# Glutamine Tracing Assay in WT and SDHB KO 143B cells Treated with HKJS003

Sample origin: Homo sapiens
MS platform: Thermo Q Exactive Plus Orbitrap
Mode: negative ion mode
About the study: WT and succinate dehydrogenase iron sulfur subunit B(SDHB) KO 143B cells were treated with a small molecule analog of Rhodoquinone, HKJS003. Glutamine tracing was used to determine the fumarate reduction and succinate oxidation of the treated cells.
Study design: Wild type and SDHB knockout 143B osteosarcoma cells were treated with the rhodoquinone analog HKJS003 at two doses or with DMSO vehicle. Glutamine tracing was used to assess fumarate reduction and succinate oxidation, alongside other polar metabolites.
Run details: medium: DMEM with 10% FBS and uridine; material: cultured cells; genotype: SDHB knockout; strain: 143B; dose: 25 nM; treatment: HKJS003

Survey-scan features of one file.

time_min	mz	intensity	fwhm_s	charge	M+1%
6.88	217.073	7.2e4	7	-	-
6.88	137.046	6.9e4	9	-	-
6.88	141.066	6.8e4	22	-	-
6.88	126.019	6.7e4	14	-	-
6.88	142.050	5.8e4	23	-	-
6.88	168.041	5.3e4	13	-	-
6.88	264.147	4.9e4	13	-	-
6.88	213.149	4.9e4	11	-	-
6.91	76.003	3.1e5	22	-	-
6.91	432.010	7.9e4	14	-	-
6.91	528.241	6.8e4	19	1	34
6.91	145.086	6.5e4	32	-	-
6.91	300.040	6.4e4	24	-	-
6.91	271.095	5.0e4	11	-	-
6.93	151.060	4.1e5	14	-	-
6.93	283.069	1.5e5	16	-	-
6.93	165.019	8.0e4	26	-	-
6.93	228.099	6.7e4	17	-	-
6.95	203.051	1.3e5	26	-	-
6.95	137.986	1.3e5	35	-	-
6.95	245.043	7.2e4	13	-	-
6.95	144.110	6.4e4	42	-	-
6.95	223.109	6.1e4	17	-	-
6.95	283.078	6.0e4	14	-	-
6.95	153.091	5.1e4	19	-	-
6.96	410.162	5.7e4	26	-	-
6.98	180.077	6.1e4	7	-	-
6.98	207.088	5.8e4	13	-	-
6.98	128.071	5.4e4	32	-	-
6.98	94.040	5.3e4	7	-	-
6.98	427.086	9.3e4	23	-	-
7.00	168.049	5.4e4	7	-	-
7.02	242.041	2.9e5	16	-	-
7.02	308.013	1.4e5	10	1	7
7.02	220.007	1.2e5	17	-	-
7.02	158.035	1.1e5	29	-	-
7.02	199.133	6.6e4	27	-	-
7.02	258.015	6.1e4	16	-	-
7.02	101.018	4.8e4	6	-	-
7.05	360.131	9.2e4	10	1	12
